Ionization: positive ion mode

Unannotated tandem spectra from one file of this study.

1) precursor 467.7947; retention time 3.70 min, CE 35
strong [above 50% of base peak] at m/z 263.1600; 382.2496.
medium [15-50%] at m/z 172.0968; 336.7180; 382.7512.
weak [below 15%] at m/z 154.0862; 264.1636; 337.2195; 373.7362; 383.2523; 385.2444; 458.7894; 459.2814.

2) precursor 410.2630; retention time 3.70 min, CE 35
strong [above 50% of base peak] at m/z 342.2021.
medium [15-50%] at m/z 343.2055; 387.2601; 401.2576.
weak [below 15%] at m/z 154.0862; 171.1128; 172.0968; 197.1285; 288.1916; 316.2045; 324.1919; 337.7253; 388.2636; 401.7589.

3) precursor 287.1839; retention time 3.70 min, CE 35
strong [above 50% of base peak] at m/z 172.0968.
medium [15-50%] at m/z 154.0863; 278.1787.
weak [below 15%] at m/z 173.1002; 189.1234; 279.1714.

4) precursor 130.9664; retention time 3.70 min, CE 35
strong [above 50% of base peak] at m/z 130.9664.
medium [15-50%] at m/z 84.0444; 84.0809.
weak [below 15%] at m/z 72.9371; 74.0963; 85.0646; 85.0759; 88.9524; 89.9399; 90.0549; 103.0542; 107.9505; 112.0755; 114.0548; 120.0235; 125.9607.

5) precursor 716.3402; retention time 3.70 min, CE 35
strong [above 50% of base peak] at m/z 629.0005; 629.3346; 665.5688; 665.8192; 666.0697; 683.5789; 691.0217; 691.3578.
medium [15-50%] at m/z 316.1124; 318.1100; 447.1542; 518.1901; 540.2997; 629.6678; 632.5592; 661.3149; 666.3233; 667.3409; 683.3275; 683.8278; 691.6907; 707.3313.

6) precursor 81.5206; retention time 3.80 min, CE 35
strong [above 50% of base peak] at m/z 79.0179.
medium [15-50%] at m/z 56.9648; 70.0126.

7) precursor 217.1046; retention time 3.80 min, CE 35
strong [above 50% of base peak] at m/z 136.0757.
medium [15-50%] at m/z 137.0789; 198.1124.
weak [below 15%] at m/z 126.0913; 170.1175; 171.1126; 172.0966; 200.0915; 200.1280.

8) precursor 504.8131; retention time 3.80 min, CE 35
strong [above 50% of base peak] at m/z 263.1600; 419.2679.
medium [15-50%] at m/z 172.0967; 373.7365; 419.7694; 459.2810.
weak [below 15%] at m/z 154.0862; 246.1334; 264.1635; 288.1918; 333.7230; 374.2381; 420.2709; 460.2843; 484.3126.

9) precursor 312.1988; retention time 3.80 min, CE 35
strong [above 50% of base peak] at m/z 172.0968; 230.1442.
medium [15-50%] at m/z 154.0862; 184.1206.
weak [below 15%] at m/z 173.1002; 193.1259; 197.1285; 221.1390; 221.1649; 239.1592; 263.1601; 263.8408; 264.1762; 266.1861; 276.1774; 288.1917; 293.1213; 294.1232; 296.7050.

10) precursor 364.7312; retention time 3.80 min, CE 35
strong [above 50% of base peak] at m/z 172.0968; 215.1390; 334.2048.
medium [15-50%] at m/z 154.0862; 197.1285; 245.1496; 270.1812; 279.1864; 288.1917; 334.7062.
weak [below 15%] at m/z 173.1002; 216.1425; 246.1532; 289.1952; 335.2073; 343.2341; 355.2343; 355.7257.

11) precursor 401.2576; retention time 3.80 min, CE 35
strong [above 50% of base peak] at m/z 342.2022.
medium [15-50%] at m/z 245.1495; 279.1864; 369.2497; 383.3310; 392.2534.
weak [below 15%] at m/z 154.0862; 171.1126; 172.0968; 215.1391; 292.2231; 307.1993; 324.1916; 326.2074; 328.7202; 343.2052; 351.2392; 365.3201; 370.2554; 384.2609; 392.7533; 393.2586.

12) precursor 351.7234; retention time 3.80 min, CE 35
strong [above 50% of base peak] at m/z 172.0968; 342.7179.
medium [15-50%] at m/z 154.0862; 263.1601; 266.1786; 279.1863; 315.1970; 343.2198.
weak [below 15%] at m/z 162.1024; 173.1002; 215.1390; 245.1493; 264.1636; 279.6886; 288.1915; 315.6983; 318.2021; 329.3232; 333.1916; 333.7120; 335.1365; 336.2125.

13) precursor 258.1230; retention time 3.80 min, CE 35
strong [above 50% of base peak] at m/z 194.0994; 249.1178.
weak [below 15%] at m/z 154.0863; 172.0969; 185.0941; 221.1047.

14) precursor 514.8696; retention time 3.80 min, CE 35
strong [above 50% of base peak] at m/z 217.0817; 245.0766.
medium [15-50%] at m/z 181.0605; 316.1137; 502.8622; 503.1955.
weak [below 15%] at m/z 185.0554; 199.0711; 218.0854; 246.0801; 298.1032; 373.1353; 477.6992; 478.2008; 496.8586; 497.1919; 503.5297.

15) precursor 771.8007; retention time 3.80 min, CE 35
strong [above 50% of base peak] at m/z 649.7658; 668.7554; 712.2714; 712.7726; 753.7899; 754.2899; 762.7950.
medium [15-50%] at m/z 614.2473; 640.7606; 650.2671; 654.7578; 655.2593; 659.7499; 660.2493; 669.2568; 703.2661; 705.2818; 714.2870; 714.7881; 740.7846; 754.7895; 763.2951.

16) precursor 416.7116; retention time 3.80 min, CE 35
strong [above 50% of base peak] at m/z 131.0815; 159.0764; 303.1772; 337.6768.
medium [15-50%] at m/z 130.0499; 147.0764; 253.1658; 259.0923; 270.1922; 288.1188; 327.1448; 328.6714; 338.1784; 354.1656; 407.7059.
weak [below 15%] at m/z 284.1028; 288.2029; 304.1800; 329.1731; 373.1956; 399.2345; 408.2065.

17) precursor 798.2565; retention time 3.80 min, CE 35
strong [above 50% of base peak] at m/z 758.2382; 758.7384; 767.2402; 767.7412; 776.2432; 776.7449; 780.2453; 780.7470.
medium [15-50%] at m/z 686.2058; 686.7075; 736.2346; 739.2303; 745.2343; 749.2368; 749.7364; 754.2307; 768.2425; 771.2398; 771.7415; 774.2449; 777.2479; 781.2478.

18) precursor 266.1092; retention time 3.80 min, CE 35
strong [above 50% of base peak] at m/z 257.1041.
medium [15-50%] at m/z 172.0968.
weak [below 15%] at m/z 154.0862; 193.0804; 202.0856; 236.0962; 248.0987; 256.1072; 258.1043.

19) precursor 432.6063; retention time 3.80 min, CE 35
strong [above 50% of base peak] at m/z 263.1600; 373.7366.
medium [15-50%] at m/z 154.0861; 172.0969; 288.1917; 374.2375; 375.9103; 419.2678.
weak [below 15%] at m/z 173.0998; 197.1284; 264.1634; 316.1858; 345.2215; 374.7404; 379.2541; 419.7689.

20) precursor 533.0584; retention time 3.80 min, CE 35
strong [above 50% of base peak] at m/z 217.0817; 245.0766.
medium [15-50%] at m/z 316.1139; 506.2505; 518.7697; 525.4538; 525.8513.
weak [below 15%] at m/z 181.0603; 199.0707; 306.9580; 376.7214; 406.9706; 441.7982; 449.2123; 461.5599; 498.1616; 508.0469; 513.8444; 517.2505; 519.0227; 525.6526; 528.8917.

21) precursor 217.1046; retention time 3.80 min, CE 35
strong [above 50% of base peak] at m/z 171.1126; 198.1123; 199.1071; 200.1279.
medium [15-50%] at m/z 72.0808; 90.0550; 118.0862; 126.0912; 174.0211; 174.9688; 190.0159; 194.9737; 200.0916; 212.9844.
weak [below 15%] at m/z 80.9477; 86.0964; 132.1019; 138.0913; 145.0759; 170.1174; 172.1329; 199.1450.

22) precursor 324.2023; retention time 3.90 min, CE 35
strong [above 50% of base peak] at m/z 172.0968.
medium [15-50%] at m/z 154.0862; 263.1601.
weak [below 15%] at m/z 173.1002; 189.1234; 315.1969; 315.6877.

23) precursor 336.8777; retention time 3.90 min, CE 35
strong [above 50% of base peak] at m/z 172.0968; 230.1442.
medium [15-50%] at m/z 154.0862; 263.1601; 288.1917.
weak [below 15%] at m/z 173.1002; 197.1284; 221.1390; 270.1811; 276.1775.

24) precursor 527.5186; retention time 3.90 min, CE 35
strong [above 50% of base peak] at m/z 515.5114; 515.8444.
medium [15-50%] at m/z 217.0811; 245.0761; 384.6669; 407.1137; 483.1726; 488.1664; 493.8357; 509.5077; 509.8401; 516.1779.
weak [below 15%] at m/z 181.0598; 316.1133; 375.6616; 477.1689; 481.8288; 483.5065; 487.8337; 494.1695; 510.1744; 516.5115.

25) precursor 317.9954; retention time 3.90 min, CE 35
strong [above 50% of base peak] at m/z 317.9952.
medium [15-50%] at m/z 299.9845.
weak [below 15%] at m/z 155.0696; 156.1016; 174.1127; 256.0111; 258.9435; 259.0583; 261.1331; 270.9550; 271.9496; 276.9539; 277.8617; 288.9654; 294.9291; 295.8716; 299.2025; 299.8905; 300.1214; 300.9903.

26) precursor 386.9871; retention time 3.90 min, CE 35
strong [above 50% of base peak] at m/z 299.0072; 299.9786; 368.9760.
medium [15-50%] at m/z 186.9913; 255.0174; 273.0280; 308.9838; 317.0177; 324.9863; 386.9867.
weak [below 15%] at m/z 139.0026; 157.0131; 168.9808; 205.0018; 229.0382; 280.9967; 290.9733; 300.0076; 342.9964; 368.3390; 368.9516; 369.9796.

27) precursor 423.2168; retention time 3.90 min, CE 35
strong [above 50% of base peak] at m/z 217.0817; 315.1793.
medium [15-50%] at m/z 189.0868; 315.6807; 316.1501; 322.1871; 340.6770; 349.6823.
weak [below 15%] at m/z 126.0549; 154.0498; 171.0763; 218.0855; 230.1267; 341.1787; 350.1838; 370.6954; 379.7003; 387.1871; 391.2838; 396.2008; 414.2112; 414.7122.

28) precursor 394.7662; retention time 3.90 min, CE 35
strong [above 50% of base peak] at m/z 385.7604.
medium [15-50%] at m/z 300.7073; 364.2391; 386.2601.
weak [below 15%] at m/z 154.0862; 172.0968; 197.1284; 215.1390; 301.2103; 364.7405; 385.2443; 386.7604.

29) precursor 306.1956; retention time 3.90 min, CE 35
strong [above 50% of base peak] at m/z 172.0967; 230.1441.
medium [15-50%] at m/z 154.0862; 184.1206; 215.1389; 221.1388; 258.1819; 288.1920.
weak [below 15%] at m/z 173.1001; 175.0226; 179.0945; 193.1257; 197.1284; 245.1496; 260.8888; 263.1598; 270.1811; 283.8598; 283.8767; 288.1479; 297.1866; 300.1912.

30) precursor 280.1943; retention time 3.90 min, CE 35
strong [above 50% of base peak] at m/z 271.1889.
medium [15-50%] at m/z 186.1363.
weak [below 15%] at m/z 154.0862; 172.0969; 250.1694.

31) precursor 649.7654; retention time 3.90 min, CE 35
strong [above 50% of base peak] at m/z 631.7547; 640.7597.
medium [15-50%] at m/z 532.7222; 546.7200; 590.2359; 590.7369; 632.2557; 641.2612.
weak [below 15%] at m/z 502.2251; 533.2228; 537.7147; 547.2208; 567.7250; 576.7334; 581.2305; 581.7330; 585.7367; 599.2416; 618.7483; 631.2660; 632.7607; 641.7610.

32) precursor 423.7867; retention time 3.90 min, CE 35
strong [above 50% of base peak] at m/z 371.2652; 385.2444.
medium [15-50%] at m/z 386.2477; 393.2600; 414.7818; 415.2826.
weak [below 15%] at m/z 154.0863; 171.1128; 172.0968; 197.1286; 215.1391; 232.1656; 306.2024; 329.7271; 338.2424; 367.2341; 372.2683; 393.7613; 413.7739; 414.2749; 415.7808.

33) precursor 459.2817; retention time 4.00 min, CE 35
strong [above 50% of base peak] at m/z 288.1916; 398.2283.
medium [15-50%] at m/z 215.1390; 245.1495.
weak [below 15%] at m/z 154.0861; 172.0967; 197.1284; 227.1389; 246.1525; 263.1600; 270.1812; 289.1951; 306.2025; 399.2312; 440.2863; 441.2692.

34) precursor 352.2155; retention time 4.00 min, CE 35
strong [above 50% of base peak] at m/z 172.0968.
medium [15-50%] at m/z 154.0862; 343.2099.
weak [below 15%] at m/z 173.1002; 197.1285; 245.1496; 263.1601; 267.1722; 306.6836; 307.1852; 343.7086.

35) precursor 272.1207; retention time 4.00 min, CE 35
strong [above 50% of base peak] at m/z 130.0651; 256.7855.
medium [15-50%] at m/z 188.0705; 233.7783; 257.1200.
weak [below 15%] at m/z 127.0502; 131.0684; 159.0916; 166.0735; 189.0740; 205.0970; 227.7748; 229.1151; 234.1126; 244.1081; 248.9003; 250.7820; 253.1182; 253.2162; 260.1135; 262.1184; 266.1172.

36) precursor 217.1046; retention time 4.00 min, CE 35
strong [above 50% of base peak] at m/z 136.0757.
medium [15-50%] at m/z 137.0789; 171.1127; 198.1123; 199.1072; 200.1280.
weak [below 15%] at m/z 72.0808; 76.0394; 80.9478; 84.0807; 86.0965; 126.0913; 132.1019; 155.0702; 170.1176; 174.0210; 174.9687; 190.0164; 194.9738; 199.0711; 200.0915; 212.9843.

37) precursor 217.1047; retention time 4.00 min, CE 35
strong [above 50% of base peak] at m/z 136.0757; 172.0968; 198.1125.
medium [15-50%] at m/z 126.0914; 137.0789; 170.1175; 200.0918; 200.1281.
weak [below 15%] at m/z 84.0806; 133.1009; 147.1166; 155.0702; 156.1018; 161.1324; 170.0963; 171.1128; 174.9688; 189.0058; 189.1023; 190.0861; 198.0760; 200.0706.

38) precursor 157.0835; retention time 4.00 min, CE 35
strong [above 50% of base peak] at m/z 84.0808; 100.0757; 112.0996; 128.0944.
medium [15-50%] at m/z 110.0713; 112.0757; 112.9762; 115.9641; 127.1230; 140.0706.
weak [below 15%] at m/z 112.1120; 114.0662; 114.0913; 116.0707; 125.0025; 126.0255; 128.0706; 128.1068; 129.1022; 133.9748; 138.0912; 139.1116.

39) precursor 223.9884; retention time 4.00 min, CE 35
strong [above 50% of base peak] at m/z 200.9722.
medium [15-50%] at m/z 182.9615.
weak [below 15%] at m/z 114.0657; 199.9967; 201.0062; 201.9716; 205.1222; 205.1585; 206.0809; 206.1173.

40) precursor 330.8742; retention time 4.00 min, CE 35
strong [above 50% of base peak] at m/z 172.0968.
medium [15-50%] at m/z 154.0863; 230.1441; 313.2732.
weak [below 15%] at m/z 173.1001; 175.1188; 221.1390; 245.1498; 263.1599; 270.1813; 273.8442; 288.1911; 308.8686; 312.1330; 313.2177.

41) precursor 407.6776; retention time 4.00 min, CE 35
strong [above 50% of base peak] at m/z 350.1637; 398.6721; 399.1665.
medium [15-50%] at m/z 262.1184; 350.6652; 399.6659.
weak [below 15%] at m/z 159.0914; 188.0704; 205.0969; 244.1078; 341.1585; 377.1452; 384.6748; 389.6672; 390.1592; 390.6604.

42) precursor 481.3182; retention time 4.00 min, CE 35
strong [above 50% of base peak] at m/z 215.1390; 342.2022; 433.2655.
medium [15-50%] at m/z 154.0863; 306.2023; 472.3136.
weak [below 15%] at m/z 197.1286; 216.1427; 307.2060; 315.2389; 324.1921; 333.2495; 343.2054; 374.2524; 387.2600; 406.3030; 434.2690; 442.3037; 450.7921; 460.3130; 463.3032; 472.8153.

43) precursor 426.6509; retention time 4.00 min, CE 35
strong [above 50% of base peak] at m/z 369.1370; 415.0922; 418.1444.
medium [15-50%] at m/z 159.0902; 262.1175; 377.1450; 409.1319; 420.1984.
weak [below 15%] at m/z 132.0793; 188.0693; 205.0959; 231.1229; 283.1391; 296.0944; 334.1118; 359.1345; 360.1323; 370.1399; 390.1422; 402.1880; 408.7875; 416.0956.

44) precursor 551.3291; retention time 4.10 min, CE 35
strong [above 50% of base peak] at m/z 386.2284.
medium [15-50%] at m/z 215.1390; 306.2022; 337.1966; 533.3182.
weak [below 15%] at m/z 197.1285; 246.1331; 289.1759; 387.2318.

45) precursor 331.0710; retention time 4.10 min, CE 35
strong [above 50% of base peak] at m/z 290.0446.
medium [15-50%] at m/z 308.0553; 308.8689; 308.8990.
weak [below 15%] at m/z 152.0705; 153.0736; 289.8813; 290.8888; 291.0478; 302.9255; 313.2736.

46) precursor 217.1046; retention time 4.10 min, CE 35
strong [above 50% of base peak] at m/z 136.0756; 172.0967.
medium [15-50%] at m/z 137.0789; 198.1123; 200.1280.
weak [below 15%] at m/z 80.9478; 102.0549; 126.0913; 155.0702; 170.1175; 171.1128; 174.0211; 174.0759; 174.9688; 190.0161; 199.1161; 200.0917.

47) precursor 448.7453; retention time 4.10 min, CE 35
strong [above 50% of base peak] at m/z 366.7054; 375.2186; 440.2320.
medium [15-50%] at m/z 258.1083; 259.0924; 367.2068; 375.7202; 379.2450; 431.2266; 439.7398; 440.7332.
weak [below 15%] at m/z 148.0604; 242.1498; 276.1189; 319.7027; 352.7076; 353.1816; 361.2366; 367.7080; 384.2240; 389.2029; 431.7223.

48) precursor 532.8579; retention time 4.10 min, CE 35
strong [above 50% of base peak] at m/z 217.0818; 245.0767.
medium [15-50%] at m/z 181.0603; 316.1133; 525.4529; 525.6523; 525.8532.
weak [below 15%] at m/z 199.0713; 246.0796; 382.0208; 506.0496; 506.2502; 506.4506; 513.8470; 514.0469; 517.0533; 517.2486; 518.5187; 522.0501; 522.2503; 523.7498; 524.0009.

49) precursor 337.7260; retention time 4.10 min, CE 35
strong [above 50% of base peak] at m/z 328.7208.
medium [15-50%] at m/z 265.1890; 329.2214.
weak [below 15%] at m/z 273.7021; 319.7154; 328.2294; 329.7228.

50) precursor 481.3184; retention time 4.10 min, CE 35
strong [above 50% of base peak] at m/z 395.7734.
medium [15-50%] at m/z 154.0861; 172.0968; 215.1390; 263.1600; 306.2021; 350.2416; 374.2524; 396.2748.
weak [below 15%] at m/z 197.1285; 290.2074; 307.2053; 315.2388; 333.2492; 350.7430; 367.2336; 387.2633; 396.7765; 458.2976; 471.3101; 472.3124; 472.8123.

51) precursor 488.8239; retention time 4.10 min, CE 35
strong [above 50% of base peak] at m/z 306.2022; 385.2442; 421.7706; 476.3079.
medium [15-50%] at m/z 154.0861; 215.1389; 381.7577; 422.2720; 458.2974; 479.8185; 480.3127.
weak [below 15%] at m/z 197.1283; 307.2052; 336.2259; 367.2337; 382.2587; 386.2474; 422.7734; 467.3020; 470.2973; 477.3110; 480.8123.

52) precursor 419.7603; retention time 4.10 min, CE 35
strong [above 50% of base peak] at m/z 215.1391; 246.1336; 306.2023; 337.1968.
medium [15-50%] at m/z 154.0862; 197.1285; 228.1230; 410.7548.
weak [below 15%] at m/z 172.0969; 216.1426; 247.1370; 288.1918; 297.1970; 307.2055; 310.2048; 325.7019; 338.2002; 364.7309; 373.7365; 379.2552; 389.2347; 411.2563.

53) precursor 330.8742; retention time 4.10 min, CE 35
strong [above 50% of base peak] at m/z 172.0969; 230.1442.
medium [15-50%] at m/z 154.0863; 221.1390; 288.1916; 313.1869.
weak [below 15%] at m/z 173.1001; 197.1284; 263.1600; 267.1722; 270.1811; 282.1882; 285.1919; 303.2029; 312.1908; 313.2220; 313.2731.

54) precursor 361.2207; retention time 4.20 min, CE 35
strong [above 50% of base peak] at m/z 172.0967; 263.1600.
medium [15-50%] at m/z 154.0861.
weak [below 15%] at m/z 173.1000; 264.1635; 276.1775; 288.1916; 288.6836.

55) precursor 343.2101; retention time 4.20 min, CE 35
strong [above 50% of base peak] at m/z 154.0862; 172.0968; 334.2048.
medium [15-50%] at m/z 197.1284; 306.6836; 334.7053.
weak [below 15%] at m/z 155.0896; 173.1002; 215.1390; 227.1391; 245.1495; 258.1677; 270.1812; 279.1861; 297.6782; 307.1851; 325.1981; 325.2230; 333.7131.

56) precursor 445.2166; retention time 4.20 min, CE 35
strong [above 50% of base peak] at m/z 319.1246; 424.2551; 427.2059; 436.2110.
medium [15-50%] at m/z 296.1603; 341.1088; 345.1765; 425.2582; 427.7072; 428.0963; 430.1564.
weak [below 15%] at m/z 147.0764; 242.1862; 268.1653; 295.1033; 313.1141; 320.1281; 345.6779; 384.1511; 412.1459; 429.0882; 436.7126.

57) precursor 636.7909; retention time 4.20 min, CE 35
strong [above 50% of base peak] at m/z 529.7425; 627.7851; 628.2800.
medium [15-50%] at m/z 352.1600; 439.1925; 492.2192; 505.2431; 510.2296; 520.7370; 521.2346; 530.2439; 564.2554; 570.7643; 571.2646; 579.2769; 579.7771; 618.2654; 619.2717; 628.7801.
weak [below 15%] at m/z 334.1493; 567.2509; 620.2750.

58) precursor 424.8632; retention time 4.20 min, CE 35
strong [above 50% of base peak] at m/z 355.1662.
medium [15-50%] at m/z 309.1442; 318.1495; 341.1688; 346.1609; 355.6676; 383.6771.
weak [below 15%] at m/z 264.1001; 283.1318; 320.1493; 337.1555; 341.6702; 346.6626; 356.1688; 365.1930; 369.6801; 374.6719; 384.0600; 384.1782; 403.1750; 412.8554; 413.1866.

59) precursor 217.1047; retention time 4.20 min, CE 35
strong [above 50% of base peak] at m/z 199.1076.
medium [15-50%] at m/z 136.0757; 172.0968.
weak [below 15%] at m/z 72.0443; 133.1011; 137.0790; 147.1167; 155.0703; 161.1324; 173.0807; 189.0908; 198.1322; 199.1464; 200.1107; 200.1282.

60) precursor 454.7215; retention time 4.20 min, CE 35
strong [above 50% of base peak] at m/z 156.0751; 201.1220; 308.1581.
medium [15-50%] at m/z 229.1170; 425.9638; 426.2143; 437.6931; 445.7158; 445.9656; 446.2155.
weak [below 15%] at m/z 266.1601; 314.1350; 393.1895; 393.4415; 422.2131; 423.6952; 426.4652; 428.4610; 435.2182; 438.1940; 441.2156; 441.4630.

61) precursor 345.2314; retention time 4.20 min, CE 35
strong [above 50% of base peak] at m/z 336.2262.
medium [15-50%] at m/z 251.1733; 314.7050; 336.7268.
weak [below 15%] at m/z 154.0863; 172.0969; 269.1734; 315.2065; 337.2287.

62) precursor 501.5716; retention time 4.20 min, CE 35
strong [above 50% of base peak] at m/z 463.8760; 486.5690; 489.5636; 489.8956; 490.2283; 492.2390; 492.5733; 495.5673.
medium [15-50%] at m/z 464.2104; 480.8964; 485.3465; 486.2354; 486.9022; 490.5630; 492.9072.
weak [below 15%] at m/z 264.2672; 444.8691; 445.2029; 464.5451; 473.2321; 480.5616; 482.5636.

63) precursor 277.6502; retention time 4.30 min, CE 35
strong [above 50% of base peak] at m/z 86.0965; 132.1019.
medium [15-50%] at m/z 269.1464.
weak [below 15%] at m/z 87.0999; 246.1438; 250.0383; 255.1489; 259.2056; 260.1412; 268.0490.
